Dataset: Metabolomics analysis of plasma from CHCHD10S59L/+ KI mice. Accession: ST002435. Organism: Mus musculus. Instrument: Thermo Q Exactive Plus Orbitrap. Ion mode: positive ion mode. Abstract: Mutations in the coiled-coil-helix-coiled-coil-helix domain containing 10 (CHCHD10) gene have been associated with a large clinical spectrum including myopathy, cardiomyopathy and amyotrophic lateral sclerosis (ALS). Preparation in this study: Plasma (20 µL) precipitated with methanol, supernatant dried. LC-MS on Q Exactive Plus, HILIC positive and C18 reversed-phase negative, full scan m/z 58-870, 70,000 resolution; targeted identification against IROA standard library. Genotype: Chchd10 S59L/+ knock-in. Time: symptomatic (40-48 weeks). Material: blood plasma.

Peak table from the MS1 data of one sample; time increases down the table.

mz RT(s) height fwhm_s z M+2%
302.020 1079 3.2e5 36 - -
347.014 1079 2.8e5 31 - -
160.061 1080 1.1e6 22 - -
114.092 1080 5.3e5 7 - -
102.056 1080 7.1e5 13 - -
132.066 1080 6.4e5 11 - -
213.208 1081 5.2e5 4 1 -
189.087 1081 3.6e5 17 - -
295.103 1081 4.0e5 17 1 -
271.141 1081 3.6e5 3 1 -
132.066 1082 6.6e5 2 - -
132.066 1084 6.8e5 4 - -
114.092 1084 5.2e5 4 - -
236.096 1084 5.1e5 17 1 -
74.061 1084 4.7e5 5 - -
225.132 1086 2.6e5 29 - -
205.083 1086 9.6e5 29 - -
191.103 1086 9.5e5 22 1 -
263.088 1086 5.6e5 34 1 -
74.061 1086 4.8e5 2 - -
104.071 1086 3.2e5 33 - -
224.129 1087 1.9e6 30 - -
132.066 1088 6.5e5 2 - -
102.056 1089 6.0e5 8 - -
74.061 1089 4.9e5 2 - -
132.066 1089 5.9e5 2 - -
114.092 1090 5.6e5 5 - -
84.045 1090 3.5e5 17 - -
132.066 1091 6.3e5 1 - -
74.061 1091 4.7e5 5 - -
104.108 1092 6.8e5 3 1 -
184.986 1092 2.6e5 4 - -
132.066 1093 6.3e5 2 - -
74.061 1094 5.1e5 1 - -
74.061 1096 4.5e5 1 - -
114.092 1096 5.2e5 2 - -
73.029 1096 2.6e5 3 - -
74.061 1097 5.4e5 2 - -
102.056 1097 4.9e5 1 - -
88.040 1098 3.8e5 31 - -
102.056 1098 5.2e5 12 - -
74.061 1099 4.8e5 1 - -
114.092 1100 5.8e5 8 - -
74.061 1100 5.6e5 2 - -
73.029 1102 2.6e5 4 - -
102.092 1103 4.6e5 45 1 -
114.056 1103 5.0e5 11 - -
74.061 1104 5.7e5 3 - -
132.066 1105 6.3e5 17 - -
74.061 1105 5.9e5 2 - -
73.029 1106 2.9e5 2 - -
104.071 1109 3.8e5 16 1 -
122.061 1109 3.4e5 24 - -
74.061 1109 5.6e5 4 - -
114.056 1109 5.0e5 3 - -
88.040 1109 4.1e5 30 - -
122.097 1109 2.8e5 2 - -
102.056 1110 4.1e5 1 - -
73.029 1110 3.0e5 10 - -
114.055 1110 4.7e5 1 - -
114.056 1112 5.3e5 4 - -
102.092 1113 4.5e5 3 - -
74.061 1114 5.8e5 2 - -
72.082 1118 3.2e5 4 - -
73.029 1118 3.0e5 1 - -
104.071 1119 4.3e5 11 - -
102.092 1120 4.8e5 2 - -
72.082 1120 3.0e5 3 - -
114.056 1121 5.8e5 7 - -
73.029 1121 3.0e5 2 - -
74.061 1122 6.2e5 4 - -
74.061 1125 5.8e5 2 - -
102.092 1125 4.8e5 8 - -
72.082 1125 3.0e5 3 - -
73.029 1125 3.1e5 3 - -
74.061 1126 6.1e5 2 1 -
72.082 1127 3.0e5 9 - -
73.029 1127 3.3e5 4 - -
114.092 1129 6.1e5 31 - -
74.061 1131 6.4e5 5 - -
74.061 1133 6.6e5 3 - -
73.029 1134 3.2e5 6 - -
74.061 1136 7.0e5 1 - -
74.061 1138 6.2e5 2 - -
88.040 1138 3.6e5 8 - -
